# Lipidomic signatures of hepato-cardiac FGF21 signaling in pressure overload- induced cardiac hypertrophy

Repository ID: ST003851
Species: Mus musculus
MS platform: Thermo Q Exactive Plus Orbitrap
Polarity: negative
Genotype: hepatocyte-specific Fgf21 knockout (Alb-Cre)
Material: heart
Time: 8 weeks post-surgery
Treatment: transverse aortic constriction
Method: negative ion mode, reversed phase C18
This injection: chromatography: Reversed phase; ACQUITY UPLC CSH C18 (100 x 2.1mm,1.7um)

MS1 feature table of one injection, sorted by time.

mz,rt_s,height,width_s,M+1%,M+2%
856.5133,250,8.3e4,10,-,-
793.5035,250,7.9e4,5,-,-
333.0185,250,5.8e4,23,-,-
817.5038,251,1.3e5,5,48,-
218.8772,252,1.5e5,4,-,-
758.4778,253,6.6e4,6,-,-
795.5197,254,1.2e5,4,38,-
821.5908,254,1.1e5,5,41,-
808.4934,254,3.2e5,5,55,21
717.4721,254,7.5e4,5,-,-
176.8583,256,7.8e4,19,-,-
218.8773,259,1.3e5,9,-,-
806.5355,259,9.4e4,9,38,-
804.5195,260,7.6e4,8,52,-
761.5462,260,6.1e4,5,-,-
832.5144,260,5.7e4,5,-,-
178.8577,261,1.6e5,10,-,-
210.8479,261,9.8e4,35,-,-
330.8576,262,3.6e5,71,-,-
171.8842,262,2.4e5,21,-,-
652.4566,262,1.4e5,6,49,-
743.4877,263,1.3e5,8,-,-
161.8928,265,3.7e5,15,-,-
245.0040,265,7.3e4,9,-,-
933.4223,266,7.4e4,4,-,-
205.0086,266,5.8e4,14,-,-
798.5300,266,3.5e5,8,50,16
212.9972,266,6.2e4,17,-,-
289.0117,266,6.1e4,66,-,-
860.5458,267,9.5e4,7,56,-
376.8361,267,9.3e4,85,-,-
156.8969,267,6.9e4,15,-,-
348.8412,267,6.9e4,49,-,-
527.0347,267,6.2e4,87,-,-
257.0050,267,6.0e4,52,-,-
603.0477,267,5.8e4,9,-,-
349.8171,268,1.0e5,15,-,-
269.0022,268,6.1e4,14,-,-
898.5619,269,1.7e5,6,69,-
383.0154,269,7.6e4,25,-,-
238.9321,269,7.4e4,12,-,-
176.8583,270,7.9e4,20,-,-
178.8577,271,1.7e5,7,-,-
834.5305,271,1.2e5,6,-,-
874.5615,272,1.3e5,8,65,-
409.3116,273,3.2e5,5,28,-
795.5190,274,1.2e5,5,41,-
839.5201,274,6.2e4,7,-,-
161.8928,275,3.3e5,7,-,-
178.8577,278,1.5e5,12,-,-
325.1808,278,1.0e5,12,-,-
218.8772,278,1.3e5,9,-,-
856.5509,278,6.1e4,7,68,-
907.5354,281,3.1e5,6,55,16
359.8460,281,8.9e4,32,-,-
231.9312,281,5.7e4,12,-,-
212.9101,282,1.2e5,110,-,-
804.4983,282,1.0e5,7,71,-
772.4929,282,8.3e4,6,-,-
230.9881,282,7.2e4,10,-,-
403.0215,282,6.3e4,91,-,-
511.0400,282,5.7e4,28,-,-
810.5091,284,3.0e5,6,56,-
749.5458,284,9.9e4,7,-,-
215.8453,284,7.9e4,33,-,-
356.9993,284,6.9e4,20,-,-
760.4929,285,3.8e5,7,50,14
212.9972,285,7.2e4,15,-,-
860.5462,285,2.4e5,7,57,-
806.4982,285,1.9e5,8,51,-
218.8772,285,1.5e5,8,-,-
997.4758,285,7.2e4,12,-,-
158.0810,286,3.6e5,10,-,-
962.5228,286,7.6e4,10,62,-
375.8386,288,5.9e4,4,-,-
786.5090,289,9.5e4,6,41,-
389.0062,289,6.2e4,33,-,-
908.5823,289,1.3e5,7,71,-
798.5299,292,3.5e5,6,50,15
832.5147,292,2.1e5,6,-,-
178.8577,292,1.2e5,4,-,-
244.9037,292,8.0e4,12,-,-
194.9877,292,6.0e4,63,-,-
293.1796,292,5.8e4,49,-,-
860.5909,293,3.0e5,7,-,-
218.9880,293,1.2e5,205,-,-
228.9050,293,7.3e4,44,-,-
593.0435,293,5.8e4,62,-,-
736.4934,294,1.8e5,6,62,-
186.1125,294,1.6e5,101,-,-
218.1292,294,7.6e4,69,-,-
423.0082,294,5.7e4,18,-,-
762.6006,294,2.0e5,4,-,-
342.8555,294,1.4e5,5,-,-
453.0187,294,8.2e4,9,-,-
245.0040,294,7.2e4,28,-,-
267.0063,294,6.9e4,65,-,-
487.0207,294,6.0e4,39,-,-
473.2827,295,2.2e5,11,27,-
192.9885,295,9.1e4,14,-,-
501.0362,295,8.6e4,14,-,-
284.9969,295,7.2e4,18,-,-
219.0043,295,7.2e4,11,-,-
251.1400,295,7.1e4,24,-,-
340.8597,295,7.0e4,11,-,-
653.0445,295,6.2e4,18,-,-
605.0433,295,6.0e4,9,-,-
717.0571,295,5.8e4,5,-,-
206.9416,296,2.7e5,79,-,-
725.6421,296,2.2e5,10,49,-
989.5413,296,2.2e5,10,-,-
701.5842,296,1.2e5,8,-,-
154.9729,296,1.0e5,11,-,-
579.0277,296,8.4e4,8,-,-
611.0341,296,7.9e4,70,-,-
469.0296,296,7.8e4,72,-,-
465.0179,296,6.3e4,44,-,-
601.0307,296,6.0e4,44,-,-
637.0499,296,6.0e4,9,-,-
315.0275,296,5.9e4,7,-,-
531.0267,296,5.8e4,22,-,-
174.9978,296,5.7e4,12,-,-
1023.4911,297,3.8e5,12,60,27
768.4977,297,3.3e5,6,63,-
200.9392,297,2.5e5,76,-,-
864.5324,297,2.0e5,10,80,29
236.9298,297,1.7e5,11,-,-
233.9302,297,1.2e5,15,-,-
230.9311,297,1.1e5,9,-,-
152.9956,297,9.1e4,15,-,-
236.9952,297,9.1e4,14,-,-
389.0058,297,7.8e4,10,-,-
395.0154,297,7.7e4,9,-,-
235.9304,297,7.6e4,21,-,-
212.9972,297,7.4e4,10,-,-
173.1001,297,7.2e4,9,-,-
397.0309,297,7.2e4,8,-,-
641.0446,297,6.9e4,45,-,-
451.0392,297,6.6e4,22,-,-
232.9295,297,6.6e4,29,-,-
589.0315,297,6.5e4,44,-,-
295.0012,297,6.4e4,34,-,-
174.8869,297,6.2e4,21,-,-
227.0130,297,6.0e4,16,-,-
545.0425,297,5.7e4,18,-,-
891.5508,298,3.8e5,11,44,14
942.5484,298,2.1e5,6,46,-
790.5034,298,1.9e5,9,59,-
828.5188,298,1.5e5,8,40,-
241.0101,298,1.0e5,16,-,-
230.9881,298,1.0e5,6,-,-
383.0154,298,9.9e4,19,-,-
337.0296,298,8.9e4,16,-,-
226.9942,298,8.3e4,75,-,-
207.0042,298,7.9e4,13,-,-
368.9995,298,7.9e4,61,-,-
615.0459,298,7.2e4,36,-,-
209.0035,298,7.2e4,49,-,-
629.0255,298,6.9e4,12,-,-
182.9864,298,6.7e4,52,-,-
477.0179,298,5.9e4,42,-,-
1022.4919,299,2.3e5,11,-,-
371.0151,299,1.1e5,22,-,-
301.0117,299,6.5e4,52,-,-
196.8780,299,6.2e4,15,-,-
435.0273,299,5.8e4,10,-,-
988.5383,299,3.1e5,11,-,-
273.0168,299,9.5e4,58,-,-
159.0551,299,8.2e4,74,-,-
860.4189,299,7.5e4,5,-,-
365.0247,299,7.5e4,39,-,-
369.0360,299,7.3e4,17,-,-
315.0076,299,6.6e4,10,-,-
307.0022,299,6.3e4,32,-,-
185.0021,299,6.3e4,13,-,-
483.0453,299,6.0e4,24,-,-
990.5442,300,1.0e5,8,-,-
405.0173,300,9.9e4,48,-,-
200.9972,300,9.8e4,30,-,-
319.0387,300,7.9e4,13,-,-
245.0037,300,7.9e4,5,-,-
447.0277,300,7.5e4,63,-,-
509.0243,300,6.0e4,37,-,-
909.4219,301,1.3e5,5,-,-
341.8577,301,1.2e5,9,-,-
319.0023,301,8.2e4,34,-,-
187.0965,301,8.2e4,27,-,-
541.0307,301,7.5e4,9,-,-
223.0193,301,6.9e4,24,-,-
161.8882,301,6.9e4,66,-,-
220.9837,301,6.8e4,69,-,-
467.0138,301,6.7e4,15,-,-
575.0528,301,6.6e4,49,-,-
248.9989,301,6.3e4,16,-,-
545.0253,301,5.7e4,33,-,-
186.9978,301,1.0e5,65,-,-
467.0330,301,9.2e4,5,-,-
234.9995,301,7.7e4,65,-,-
547.0212,301,7.6e4,38,-,-
609.0384,301,6.8e4,44,-,-
621.0378,301,6.4e4,36,-,-
289.0116,301,6.2e4,46,-,-
763.6042,302,1.2e5,10,-,-
742.6324,302,7.7e4,18,-,-
373.0108,303,1.1e5,28,-,-
339.0085,303,7.5e4,71,-,-
815.5622,303,6.9e4,58,-,-
909.5509,304,8.1e4,7,44,-
178.8576,305,1.1e5,6,-,-
321.0180,305,6.7e4,83,-,-
244.9168,305,6.4e4,12,-,-
836.5246,305,2.6e5,5,53,-
227.9065,305,1.1e5,10,-,-
250.9947,305,1.1e5,121,-,-
719.4876,305,8.1e4,11,61,-
806.5351,305,8.0e4,15,59,-
359.8461,306,9.2e4,11,-,-
816.5200,306,9.0e4,4,60,-
228.9052,306,7.4e4,13,-,-
183.9161,307,1.3e5,10,-,-
216.8531,308,1.4e5,12,-,-
217.8776,308,1.4e5,9,-,-
171.8842,308,7.0e4,10,-,-
247.8922,308,6.6e4,8,-,-
215.8453,308,6.5e4,11,-,-
308.9980,308,6.3e4,70,-,-
765.5771,309,1.8e5,6,-,-
788.5258,309,1.4e5,4,42,-
274.8960,309,6.7e4,13,-,-
198.9034,310,2.4e5,9,-,-
895.5354,310,1.2e5,5,59,-
226.9086,310,1.1e5,11,-,-
878.5932,310,1.0e5,6,-,-
240.9111,310,8.4e4,11,-,-
182.9183,310,7.7e4,10,-,-
184.8629,311,7.1e4,9,-,-
985.4757,311,6.3e4,4,-,-
808.5148,311,5.9e4,13,-,-
243.9057,311,1.8e5,11,-,-
198.8635,311,1.6e5,13,-,-
200.8504,311,1.2e5,11,-,-
212.9101,311,1.1e5,17,-,-
353.0046,311,6.9e4,34,-,-
230.9881,311,6.7e4,12,-,-
259.9009,311,6.7e4,11,-,-
244.9038,311,5.7e4,8,-,-
258.9008,312,2.3e5,13,-,-
178.8575,312,1.8e5,4,-,-
338.8580,312,1.7e5,11,-,-
332.8558,312,1.7e5,14,-,-
243.9528,312,1.1e5,4,-,-
832.5507,312,1.0e5,4,43,-
210.8477,312,9.0e4,10,-,-
529.0307,312,7.3e4,8,-,-
301.8662,312,7.0e4,10,-,-
479.0338,312,7.0e4,52,-,-
661.0315,312,6.1e4,21,-,-
302.8652,312,6.1e4,14,-,-
629.0245,312,6.0e4,13,-,-
207.8777,313,1.6e5,11,-,-
920.4402,313,9.5e4,7,-,-
204.8781,313,9.4e4,17,-,-
924.5774,313,8.9e4,5,50,-
327.1805,313,8.1e4,8,-,-
204.9885,313,7.9e4,41,-,-
309.1745,313,6.1e4,10,-,-
214.8507,314,1.2e5,6,-,-
221.1289,314,1.2e5,71,-,-
937.4424,314,1.1e5,8,-,-
205.8769,314,1.1e5,10,-,-
161.9124,314,8.8e4,43,-,-
150.8882,314,8.6e4,10,-,-
707.0537,314,7.7e4,20,-,-
777.4724,314,7.6e4,6,-,-
279.1637,314,6.9e4,46,-,-
245.0040,314,6.8e4,32,-,-
224.9978,314,5.9e4,26,-,-
212.8486,315,2.1e5,9,-,-
180.8548,315,1.2e5,8,-,-
201.8790,315,9.0e4,26,-,-
214.8457,315,8.9e4,8,-,-
176.0706,315,8.2e4,26,-,-
206.8783,315,7.3e4,11,-,-
381.0198,315,7.0e4,6,-,-
209.8798,315,6.5e4,26,-,-
203.8773,315,6.3e4,16,-,-
431.0158,315,5.9e4,31,-,-
177.8588,316,3.1e5,8,-,-
934.4395,316,2.5e5,8,-,-
182.8605,316,2.3e5,7,-,-
182.8555,316,2.0e5,6,-,-
210.8478,316,1.8e5,6,-,-
854.4960,316,1.6e5,8,56,-
206.8499,316,1.5e5,7,-,-
209.8490,316,1.5e5,7,-,-
211.8492,316,1.0e5,9,-,-
764.5237,316,9.0e4,10,51,-
233.0038,316,8.6e4,52,-,-
279.1715,316,8.1e4,45,-,-
701.5846,316,8.1e4,10,-,-
952.4280,316,6.4e4,7,-,-
962.3892,317,3.8e5,5,67,93
178.8577,317,3.5e5,6,-,-
174.8598,317,2.8e5,7,-,-
961.3894,317,2.7e5,5,-,-
179.8590,317,2.3e5,6,-,-
730.6187,317,2.2e5,9,27,-
966.3920,317,2.0e5,5,37,-
958.3901,317,1.9e5,5,69,70
176.8582,317,1.6e5,7,-,-
179.8559,317,9.6e4,7,-,-
184.8576,317,7.5e4,6,-,-
747.6131,317,7.3e4,13,-,-
519.0269,317,7.2e4,34,-,-
208.8481,317,7.1e4,6,-,-
463.0224,317,6.6e4,11,-,-
581.0435,317,6.3e4,10,-,-
521.0440,317,6.0e4,11,-,-
473.2827,318,1.9e5,12,39,-
902.4285,318,1.1e5,6,-,-
964.5381,318,8.9e4,9,56,-
541.0503,318,6.8e4,7,-,-
191.0816,318,6.7e4,16,-,-
230.9879,318,6.7e4,5,-,-
331.0221,318,6.7e4,9,-,-
315.0076,318,6.1e4,15,-,-
303.0072,318,6.0e4,12,-,-
509.0439,318,6.0e4,13,-,-
627.0288,318,5.7e4,25,-,-
883.5346,318,2.7e5,8,58,25
725.6419,318,2.0e5,11,56,-
212.9972,318,1.0e5,14,-,-
571.0406,318,6.6e4,6,-,-
481.0129,318,6.3e4,24,-,-
651.0483,318,6.2e4,8,-,-
543.0467,318,6.1e4,32,-,-
639.0658,318,5.9e4,27,-,-
427.0210,318,5.8e4,12,-,-
795.5182,319,1.2e5,9,61,-
808.5507,319,1.1e5,16,-,-
349.0133,319,9.2e4,48,-,-
925.4088,319,9.0e4,7,-,-
433.0117,319,9.0e4,7,-,-
242.9860,319,6.0e4,22,-,-
323.0136,320,9.8e4,62,-,-
999.4909,320,8.8e4,7,69,-
351.0090,320,8.7e4,17,-,-
333.0183,320,8.6e4,15,-,-
559.0210,320,8.1e4,12,-,-
744.4977,320,7.6e4,6,-,-
834.5664,321,1.7e5,13,67,-
867.5515,321,8.7e4,11,-,-
686.4775,322,6.4e4,7,-,-
235.1448,322,6.1e4,77,-,-
859.5350,323,1.5e5,7,61,-
839.6195,323,1.5e5,52,-,-
230.9879,323,6.0e4,6,-,-
892.5477,325,8.9e4,5,-,-
573.0373,325,5.9e4,24,-,-
216.8531,325,1.9e5,9,-,-
778.5693,325,1.7e5,5,43,-
243.9528,325,7.9e4,16,-,-
879.5862,325,7.0e4,7,-,-
301.8662,325,6.7e4,11,-,-
467.0338,325,5.7e4,4,-,-
202.8563,326,9.7e4,10,-,-
247.8922,326,8.2e4,24,-,-
244.9037,326,6.3e4,5,-,-
547.0213,326,5.8e4,27,-,-
845.4283,327,1.8e5,7,49,-
848.4266,327,8.6e4,6,-,-
241.8251,327,6.2e4,6,-,-
389.0059,327,6.0e4,28,-,-
198.9034,328,2.5e5,9,-,-
790.5400,328,2.4e5,7,57,-
240.9111,328,1.2e5,8,-,-
180.9883,328,9.6e4,35,-,-
229.0088,328,8.4e4,77,-,-
327.1806,328,6.9e4,29,-,-
511.0400,328,6.7e4,36,-,-
481.0128,328,6.5e4,16,-,-
301.0118,328,6.4e4,15,-,-
325.1807,329,1.3e5,49,-,-
840.6223,329,9.6e4,47,-,-
341.0040,329,8.5e4,62,-,-
268.9856,329,8.2e4,34,-,-
228.9052,329,8.0e4,28,-,-
274.8959,329,8.0e4,23,-,-
162.9976,329,7.1e4,62,-,-
159.0844,329,6.1e4,20,-,-
293.1796,329,5.7e4,39,-,-
429.0369,329,5.7e4,49,-,-
197.8557,329,5.7e4,7,-,-
363.0093,331,8.0e4,6,-,-
166.0861,331,7.8e4,56,-,-
940.5384,331,1.2e5,9,-,-
766.5405,331,1.2e5,9,58,-
253.1193,331,5.7e4,56,-,-
843.5521,332,1.6e5,9,43,-
974.4924,332,8.4e4,9,-,-
